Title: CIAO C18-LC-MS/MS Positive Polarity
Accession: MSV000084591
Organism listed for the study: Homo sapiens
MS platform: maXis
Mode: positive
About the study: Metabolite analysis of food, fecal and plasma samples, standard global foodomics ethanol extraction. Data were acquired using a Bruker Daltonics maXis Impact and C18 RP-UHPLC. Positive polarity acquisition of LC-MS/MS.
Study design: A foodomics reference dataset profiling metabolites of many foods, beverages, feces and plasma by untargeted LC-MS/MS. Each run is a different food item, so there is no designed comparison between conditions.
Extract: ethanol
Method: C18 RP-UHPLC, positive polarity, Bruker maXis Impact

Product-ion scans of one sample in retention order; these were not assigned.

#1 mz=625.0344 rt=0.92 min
(622.029, 100), (623.032, 19), (540.006, 13), (477.990, 5), (558.017, 4)

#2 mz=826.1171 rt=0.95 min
(622.028, 100), (188.071, 32), (623.034, 16), (205.098, 11), (189.074, 5), (209.082, 3), (146.061, 3)

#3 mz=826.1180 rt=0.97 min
(622.029, 100), (188.071, 28), (623.030, 15), (205.098, 15), (189.075, 5), (644.008, 3)

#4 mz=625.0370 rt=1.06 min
(622.029, 100), (623.031, 19), (540.007, 12), (477.990, 4), (558.018, 4)

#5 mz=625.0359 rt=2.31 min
(622.029, 100), (623.031, 18), (540.006, 12), (477.990, 5), (558.017, 4)

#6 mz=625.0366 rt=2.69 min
(622.029, 100), (623.031, 18), (540.007, 12), (477.989, 5), (558.017, 4)

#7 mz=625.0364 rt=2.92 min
(622.029, 100), (623.032, 19), (540.007, 13), (477.990, 5), (558.017, 4)

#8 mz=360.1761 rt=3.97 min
(360.176, 100), (99.046, 23), (139.074, 19), (161.066, 19), (233.070, 18), (303.142, 18), (331.173, 17), (139.007, 17), (349.184, 16), (139.052, 14), (112.994, 14), (123.080, 14), (123.043, 14), (189.045, 13), (335.155, 12), (157.020, 12), (152.059, 11), (163.110, 10), (97.064, 10), (277.100, 10), (347.169, 10), (261.135, 10), (357.170, 10)

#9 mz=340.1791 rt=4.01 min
(209.081, 100), (181.084, 31), (183.063, 28), (189.047, 25), (115.076, 24), (109.063, 23), (109.106, 21), (163.036, 20), (340.175, 19), (95.086, 18), (249.114, 18), (99.044, 17), (190.996, 17), (277.101, 16), (123.119, 16), (223.099, 16), (253.147, 16)

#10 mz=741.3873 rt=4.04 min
(741.388, 100)

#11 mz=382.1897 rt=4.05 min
(382.189, 100), (379.683, 15), (209.077, 13), (197.077, 9), (111.045, 8), (179.070, 8), (380.181, 8), (133.086, 7), (193.089, 7), (375.200, 6), (69.035, 6), (99.046, 6), (195.102, 6), (97.993, 6), (109.067, 6), (177.062, 6), (262.130, 5)

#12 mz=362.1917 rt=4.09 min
(123.081, 100), (362.190, 64), (133.101, 57), (111.044, 54), (133.087, 53), (197.076, 51)

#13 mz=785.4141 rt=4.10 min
(785.414, 100)

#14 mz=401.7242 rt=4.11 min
(89.061, 100), (233.072, 91), (255.121, 85), (391.190, 82), (347.162, 74), (189.042, 73), (379.181, 68), (305.161, 66), (393.209, 65), (349.184, 64), (277.094, 63), (69.035, 53), (197.080, 52), (375.197, 51), (123.081, 50), (303.139, 49), (238.094, 49), (282.122, 49), (99.045, 46), (87.045, 44), (331.177, 42), (131.069, 41), (111.044, 41), (267.122, 40), (225.075, 39), (133.085, 37), (204.085, 36), (155.069, 36)

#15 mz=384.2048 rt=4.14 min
(384.204, 100), (89.061, 25), (197.079, 20), (255.118, 20), (111.045, 19), (181.087, 15), (381.696, 15), (133.087, 14), (223.096, 14), (209.086, 12), (123.081, 12), (382.199, 11), (233.071, 9), (251.091, 9), (162.066, 9), (183.058, 9), (137.095, 9), (211.095, 8), (151.075, 8), (181.046, 7), (137.065, 7), (179.070, 7), (109.067, 7), (87.044, 7), (123.043, 7)

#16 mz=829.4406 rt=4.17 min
(829.440, 100), (133.087, 1)

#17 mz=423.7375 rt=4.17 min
(89.060, 100), (347.169, 87), (305.160, 81), (401.191, 80), (419.226, 78), (375.200, 75), (133.087, 69), (349.184, 68), (391.193, 62), (393.205, 52), (237.109, 52), (331.175, 50), (365.150, 49), (99.045, 49), (251.088, 45), (189.044, 44), (304.138, 44), (277.097, 44), (233.071, 44), (123.080, 40), (87.045, 38), (376.204, 35), (207.059, 35), (282.124, 35), (287.148, 35), (261.133, 33), (143.070, 33), (181.081, 30)

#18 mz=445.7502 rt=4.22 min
(435.219, 100), (391.196, 89), (99.045, 84), (89.060, 81), (133.085, 80), (393.210, 76), (419.226, 72), (349.183, 62), (303.144, 56), (347.167, 54), (375.202, 54), (209.079, 51), (305.159, 51), (111.044, 48), (331.174, 47), (277.098, 47), (87.044, 46), (423.209, 44), (233.068, 42), (261.133, 41), (177.115, 37), (282.119, 36), (423.711, 34), (392.201, 33), (123.039, 32), (137.059, 32), (189.044, 31), (223.096, 30)

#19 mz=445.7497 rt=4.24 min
(123.043, 100), (89.064, 93), (391.191, 89), (133.088, 79), (209.081, 76), (349.184, 72), (155.074, 54), (189.044, 53), (347.162, 52), (303.137, 51), (223.095, 46), (197.080, 45), (181.086, 42), (287.148, 41), (123.084, 40), (437.237, 40), (423.710, 39), (435.220, 37), (423.212, 35), (348.172, 33), (321.132, 32), (169.086, 32), (213.040, 30), (135.084, 30), (151.077, 29), (173.082, 29), (365.161, 29), (241.108, 29)

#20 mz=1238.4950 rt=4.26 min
(740.283, 100), (869.326, 39), (926.348, 36), (1073.415, 35), (741.287, 34), (497.200, 31), (611.243, 30), (1074.417, 23), (927.349, 21), (909.323, 20), (852.304, 19), (870.329, 17), (382.173, 17), (723.257, 15), (742.295, 14), (612.239, 14), (373.136, 10), (1045.421, 10), (594.218, 10), (722.275, 9), (1075.416, 9), (1238.496, 9), (1221.476, 9), (498.200, 8), (853.305, 8), (430.158, 8), (628.261, 8), (910.325, 8)

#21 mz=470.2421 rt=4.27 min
(470.241, 100), (467.234, 8), (467.738, 4), (89.062, 4), (391.195, 4), (393.206, 3), (133.087, 3), (437.234, 3), (349.186, 2), (209.079, 2), (419.225, 2), (347.165, 2), (463.257, 2), (468.230, 2), (111.045, 2), (267.121, 2), (123.041, 1), (249.114, 1), (99.044, 1), (303.141, 1), (305.155, 1), (435.220, 1), (325.162, 1), (197.081, 1), (177.114, 1), (237.111, 1), (348.173, 1), (375.198, 1)

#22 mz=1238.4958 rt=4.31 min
(740.283, 100), (741.280, 82), (1074.410, 55), (869.327, 54), (497.200, 53), (1073.417, 46), (926.350, 45), (927.343, 40), (742.288, 37), (382.175, 35), (611.240, 34), (1075.408, 31), (723.253, 29), (870.325, 28), (612.229, 27), (373.137, 21), (909.316, 20), (1056.404, 19), (724.238, 18), (852.299, 16), (499.218, 16), (928.344, 15), (871.326, 14), (853.303, 14), (430.156, 14), (1045.417, 14), (1046.405, 14), (566.221, 13)

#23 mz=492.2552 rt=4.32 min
(492.254, 100), (489.246, 7), (489.748, 5), (99.045, 3), (133.087, 3), (479.243, 3), (89.062, 2), (437.233, 2), (111.045, 2), (393.212, 2), (463.256, 1), (197.084, 1), (209.082, 1), (287.149, 1), (349.183, 1), (467.226, 1), (321.124, 1), (277.097, 1), (375.198, 1), (123.042, 1), (237.110, 1), (251.127, 1), (293.132, 1), (213.042, 1), (211.066, 1), (391.187, 1), (251.096, 1), (129.055, 1)

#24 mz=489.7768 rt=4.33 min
(209.079, 100), (89.060, 88), (255.121, 70), (133.087, 65), (197.081, 64), (283.114, 63), (463.252, 62), (123.041, 62), (391.190, 53), (123.081, 52), (139.009, 51), (479.251, 50), (177.112, 49), (329.160, 49), (207.101, 49), (144.076, 48), (137.062, 47), (331.176, 44), (437.233, 44), (281.137, 41), (99.047, 40), (305.159, 38), (165.054, 38), (195.101, 37), (481.262, 36), (139.076, 35), (157.017, 35), (279.120, 34)

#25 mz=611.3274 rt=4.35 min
(611.324, 100), (608.318, 19), (608.816, 9), (133.087, 9), (89.061, 5), (609.318, 4), (393.209, 4), (305.157, 3), (437.235, 3), (349.185, 2), (481.264, 2), (261.131, 2), (525.293, 2), (609.817, 2), (217.106, 2), (177.113, 2), (586.308, 1), (155.071, 1), (311.079, 1), (137.059, 1), (113.059, 1), (243.125, 1), (199.096, 1), (586.808, 1), (287.150, 1), (111.043, 1), (197.079, 1), (195.122, 1)

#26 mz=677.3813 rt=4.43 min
(674.356, 100), (674.858, 73), (133.087, 54), (89.061, 41), (675.358, 30), (177.113, 25), (437.237, 15), (481.262, 14), (393.209, 12), (675.862, 12), (155.071, 10), (349.183, 9), (305.156, 9), (111.044, 7), (287.149, 7), (261.131, 7), (375.202, 6), (131.071, 6), (137.061, 6), (87.046, 6), (243.124, 6), (217.106, 6), (134.089, 5), (652.842, 5), (652.341, 5), (482.266, 5), (438.240, 5), (525.298, 4)

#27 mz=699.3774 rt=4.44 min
(699.377, 100), (696.367, 15), (133.086, 10), (696.870, 9), (89.061, 7), (481.259, 5), (697.369, 5), (177.112, 4), (393.209, 4), (525.289, 3), (437.237, 3), (305.158, 3), (674.352, 2), (349.185, 2), (261.131, 2), (697.875, 2), (287.149, 2), (569.315, 2), (677.367, 1), (155.070, 1), (482.265, 1), (209.076, 1), (217.105, 1), (175.095, 1), (409.184, 1), (221.138, 1), (394.213, 1), (438.240, 1)

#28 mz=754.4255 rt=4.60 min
(133.087, 100), (177.114, 50), (481.260, 49), (89.060, 45), (569.316, 39), (393.212, 31), (437.237, 29), (525.286, 29), (305.156, 21), (349.184, 20), (261.131, 19), (526.292, 14), (657.371, 14), (614.339, 13), (217.108, 12), (613.338, 11), (131.070, 11), (375.202, 10), (287.146, 9), (111.045, 9), (570.319, 9), (137.060, 8), (221.136, 8), (371.233, 8), (482.260, 7), (463.253, 7), (751.889, 7), (87.043, 7)

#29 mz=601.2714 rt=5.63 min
(299.140, 100), (300.144, 22), (197.081, 17), (123.043, 15), (209.078, 14), (181.084, 14), (137.058, 12), (237.112, 11), (295.149, 11), (599.302, 10), (153.054, 9), (285.123, 9), (195.104, 9), (97.064, 8), (267.121, 8), (123.082, 8), (311.146, 8), (221.122, 7), (341.157, 7), (193.085, 7), (323.144, 7), (265.106, 7), (253.145, 7), (253.099, 6), (279.125, 6), (283.110, 6), (251.126, 6), (281.136, 6)

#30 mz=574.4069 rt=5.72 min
(285.230, 100), (143.119, 89), (286.232, 15), (197.079, 15), (311.210, 13), (181.085, 12), (123.042, 11), (255.119, 10), (195.102, 9), (97.065, 9), (427.341, 8), (144.123, 7), (253.109, 7), (123.081, 6), (253.142, 6), (160.145, 6), (251.130, 6), (137.059, 6), (453.321, 6), (264.206, 5), (329.159, 5), (574.411, 5), (293.175, 4), (125.062, 4), (239.130, 4), (179.068, 4), (267.123, 4), (209.079, 4)

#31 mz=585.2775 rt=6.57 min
(299.141, 100), (300.142, 18), (123.043, 14), (137.058, 14), (558.014, 12), (209.079, 10), (123.082, 9), (237.111, 9), (181.085, 9), (197.077, 9), (255.121, 8), (295.120, 6), (283.115, 6), (177.086, 6), (341.157, 6), (97.067, 6), (239.125, 6), (223.093, 5), (295.148, 5), (281.136, 5), (329.157, 5), (327.143, 5), (311.146, 5), (211.095, 4), (195.102, 4), (353.160, 4), (279.122, 4), (267.123, 4)

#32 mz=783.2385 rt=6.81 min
(783.238, 100), (184.075, 89), (185.078, 8), (123.043, 5), (104.108, 5), (181.085, 5), (211.094, 3), (123.082, 3), (253.110, 3), (195.102, 3), (209.078, 3)

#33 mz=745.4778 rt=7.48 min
(310.224, 100), (335.210, 72), (309.231, 66), (184.073, 64), (431.310, 55), (223.088, 42), (327.250, 41), (142.134, 39), (388.308, 31), (284.246, 27), (123.042, 26), (197.080, 24), (535.375, 24), (255.121, 24), (293.197, 22), (143.117, 21), (456.299, 20), (311.227, 19), (137.057, 18), (181.085, 18), (123.081, 17), (253.105, 16), (389.309, 16), (195.099, 15), (267.223, 15), (336.208, 14), (536.378, 14), (369.186, 14)

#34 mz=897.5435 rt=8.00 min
(897.540, 100), (309.280, 40), (310.285, 12), (133.087, 11), (137.057, 7), (123.044, 6), (113.061, 6), (123.081, 5), (197.081, 5), (97.066, 5), (195.097, 4), (271.118, 4), (461.237, 4), (223.097, 4), (895.490, 4), (89.062, 4), (895.534, 4), (895.027, 4), (443.220, 4), (894.533, 4), (269.135, 3), (209.078, 3), (253.106, 3), (295.149, 3), (131.071, 3), (155.072, 3), (459.221, 3), (311.147, 3)

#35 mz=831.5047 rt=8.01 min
(831.498, 100), (184.074, 56), (309.279, 47), (133.087, 17), (310.283, 12), (123.081, 11), (197.079, 9), (181.085, 9), (209.078, 8), (123.044, 8), (89.060, 7), (137.060, 7), (828.486, 7), (211.092, 5), (177.113, 5), (829.485, 5), (829.551, 5), (237.109, 5), (269.138, 5), (455.229, 5), (195.103, 5), (255.121, 5), (207.101, 5), (331.174, 5), (459.220, 4), (453.210, 4), (179.067, 4), (393.224, 4)

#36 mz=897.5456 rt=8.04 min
(897.538, 100), (309.280, 42), (133.087, 15), (310.284, 11), (137.059, 8), (177.114, 6), (894.533, 5), (89.060, 5), (895.538, 4), (895.029, 4), (197.078, 4), (181.086, 3), (253.107, 3), (255.122, 3), (895.477, 3), (223.094, 3), (329.161, 3), (209.080, 3), (271.114, 3), (419.228, 2), (437.229, 2), (123.040, 2), (351.178, 2), (237.115, 2), (211.092, 2), (325.160, 2), (832.001, 2), (243.128, 2)

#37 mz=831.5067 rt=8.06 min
(831.499, 100), (309.279, 53), (184.073, 32), (310.282, 17), (133.086, 14), (177.113, 6), (89.062, 6), (829.488, 5), (123.042, 5), (181.083, 4), (828.485, 4), (828.997, 4), (828.530, 4), (137.059, 4), (195.100, 3), (209.080, 3), (146.984, 3), (255.119, 3), (123.080, 3), (829.402, 3), (399.197, 2), (223.097, 2), (395.206, 2), (397.182, 2), (211.091, 2), (237.115, 2), (383.170, 2), (383.205, 2)

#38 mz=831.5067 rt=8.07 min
(831.501, 100), (309.279, 61), (184.074, 34), (133.086, 14), (310.284, 12), (89.060, 10), (828.997, 7), (177.114, 7), (137.059, 7), (181.085, 6), (123.042, 5), (123.080, 4), (197.078, 4), (828.494, 4), (155.071, 4), (146.982, 4), (411.196, 4), (209.081, 3), (113.062, 3), (769.478, 3), (267.121, 3), (223.097, 3), (237.111, 3), (829.434, 3), (253.108, 2), (287.149, 2), (419.230, 2), (211.093, 2)

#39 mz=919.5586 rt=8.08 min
(919.552, 100), (309.279, 55), (133.087, 16), (310.283, 11), (177.114, 6), (181.084, 5), (917.049, 4), (137.058, 4), (209.080, 4), (875.524, 4), (876.032, 4), (123.041, 4), (916.539, 4), (197.078, 3), (123.082, 3), (211.093, 3), (237.112, 3), (97.065, 3), (897.541, 3), (437.219, 3), (481.262, 3), (113.061, 3), (235.131, 3), (89.061, 2), (311.289, 2), (854.016, 2), (525.286, 2), (251.129, 2)

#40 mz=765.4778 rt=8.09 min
(184.074, 100), (309.280, 71), (310.282, 15), (133.087, 14), (762.457, 8), (197.078, 8), (89.061, 8), (137.058, 6), (123.040, 6), (181.083, 6), (762.956, 5), (255.122, 5), (177.114, 5), (271.115, 5), (209.078, 5), (185.077, 4), (157.085, 4), (195.101, 4), (99.045, 4), (113.062, 4), (763.445, 4), (137.098, 4), (311.282, 3), (387.196, 3), (223.095, 3), (395.203, 3), (311.146, 3)

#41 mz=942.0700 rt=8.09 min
(942.066, 100), (309.279, 47), (310.282, 11), (133.088, 9), (123.042, 8), (184.074, 7), (137.059, 7), (197.080, 7), (177.115, 6), (211.092, 6), (939.564, 6), (255.122, 5), (237.118, 5), (193.088, 4), (341.159, 4), (123.081, 4), (897.545, 4), (113.060, 4), (89.063, 4), (876.524, 4), (239.095, 4), (419.223, 3), (938.558, 3), (898.028, 3), (221.116, 3), (853.507, 3), (97.065, 3), (151.076, 3)

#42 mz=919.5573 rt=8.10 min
(919.553, 100), (309.280, 72), (133.086, 12), (310.282, 12), (123.042, 8), (917.052, 7), (177.112, 6), (481.260, 6), (137.058, 6), (917.540, 5), (123.081, 5), (916.545, 5), (459.226, 4), (239.125, 4), (179.071, 4), (473.240, 4), (483.254, 4), (109.103, 4), (331.175, 4), (195.101, 4), (184.072, 4), (99.044, 4), (831.495, 4), (193.085, 3), (471.215, 3), (463.254, 3), (622.022, 3), (211.095, 3)

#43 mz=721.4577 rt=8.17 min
(309.280, 100), (184.074, 52), (310.282, 29), (197.079, 16), (137.060, 14), (403.196, 13), (123.041, 12), (209.081, 12), (255.119, 12), (89.060, 11), (123.081, 10), (177.115, 10), (181.084, 10), (133.087, 10), (385.188, 9), (185.076, 8), (269.137, 8), (281.136, 7), (341.157, 7), (113.060, 7), (183.062, 7), (718.423, 7), (719.389, 7), (223.098, 7), (239.090, 7), (169.086, 7), (419.236, 6), (329.161, 6)

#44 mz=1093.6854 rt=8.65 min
(1093.685, 100), (184.074, 12), (622.031, 7), (309.281, 3), (209.080, 3), (255.119, 3), (123.081, 3), (310.281, 2), (235.136, 2), (137.057, 2), (197.080, 2), (563.270, 2), (123.042, 2), (267.119, 2), (237.111, 2), (185.079, 2), (239.091, 2), (553.308, 2), (155.070, 1), (631.315, 1), (623.507, 1), (153.057, 1), (137.093, 1), (370.189, 1), (807.553, 1), (577.302, 1), (758.567, 1), (271.120, 1)

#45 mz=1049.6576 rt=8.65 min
(1049.659, 100), (184.072, 3), (622.025, 2), (123.041, 2), (211.096, 2), (137.059, 2), (170.088, 2), (283.111, 2), (310.284, 2), (197.078, 2), (501.232, 2), (255.122, 2), (139.077, 2), (309.282, 2), (153.054, 1), (209.082, 1), (237.113, 1), (413.178, 1), (1047.586, 1), (193.083, 1), (195.102, 1), (179.110, 1), (124.084, 1), (383.203, 1), (267.122, 1), (239.091, 1), (123.083, 1), (323.149, 1)

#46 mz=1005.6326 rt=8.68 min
(1005.634, 100), (309.280, 2), (123.081, 2), (237.110, 2), (184.073, 2), (137.058, 2), (310.281, 1), (181.086, 1), (1003.538, 1), (223.099, 1), (622.024, 1), (397.191, 1), (209.079, 1), (195.102, 1), (197.084, 1), (235.129, 1), (369.186, 1), (97.066, 1), (541.272, 1), (1002.676, 1), (461.239, 1), (271.115, 1), (325.163, 1), (267.118, 1), (443.226, 1), (567.265, 1), (547.270, 1), (381.186, 1)

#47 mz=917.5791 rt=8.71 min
(917.580, 100), (123.042, 3), (237.112, 2), (309.281, 2), (197.079, 2), (179.070, 2), (195.102, 2), (123.081, 2), (181.083, 2), (209.079, 1), (329.158, 1), (443.229, 1), (137.058, 1), (253.104, 1), (515.243, 1), (184.076, 1), (311.148, 1), (499.259, 1), (255.126, 1), (251.129, 1), (313.162, 1), (267.118, 1), (415.192, 1), (193.084, 1), (179.106, 1), (281.138, 1), (459.218, 1), (283.117, 1)

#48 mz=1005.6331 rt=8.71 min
(1005.633, 100), (309.279, 21), (123.043, 11), (197.078, 8), (123.082, 7), (211.095, 6), (195.101, 6), (255.120, 6), (209.079, 5), (181.085, 5), (137.058, 4), (184.075, 4), (283.117, 4), (415.191, 4), (97.063, 4), (515.244, 4), (121.100, 4), (557.296, 4), (622.022, 4), (311.147, 4), (310.284, 4), (369.188, 4), (239.089, 4), (489.243, 3), (237.106, 3), (267.120, 3), (367.177, 3), (1003.541, 3)

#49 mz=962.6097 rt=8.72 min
(962.611, 100), (123.041, 8), (309.280, 8), (123.081, 7), (197.079, 7), (237.111, 6), (209.080, 5), (184.075, 5), (195.099, 4), (165.054, 4), (325.165, 4), (137.060, 4), (310.283, 4), (311.151, 4), (97.066, 3), (133.085, 3), (251.125, 3), (329.155, 3), (622.036, 3), (223.093, 3), (137.096, 3), (131.072, 3), (509.234, 3), (281.101, 3), (99.045, 3), (499.260, 3), (960.687, 3), (179.106, 3)

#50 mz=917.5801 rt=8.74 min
(917.583, 100), (309.279, 17), (181.087, 7), (123.081, 7), (195.100, 6), (310.281, 5), (211.095, 4), (197.078, 4), (255.123, 4), (237.109, 4), (443.220, 4), (251.122, 3), (123.043, 3), (253.110, 3), (101.060, 3), (461.235, 3), (325.166, 3), (137.058, 3), (97.065, 3), (193.084, 3), (139.077, 3), (915.447, 2), (497.231, 2), (439.233, 2), (165.052, 2), (165.092, 2), (157.085, 2), (184.077, 2)

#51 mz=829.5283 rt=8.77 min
(184.074, 100), (829.528, 63), (645.484, 6), (146.984, 5), (649.518, 5), (773.508, 5), (181.085, 5), (185.077, 5), (209.080, 5), (123.042, 4), (769.479, 4), (237.112, 4), (309.280, 4), (267.122, 3), (255.122, 3), (195.101, 3)
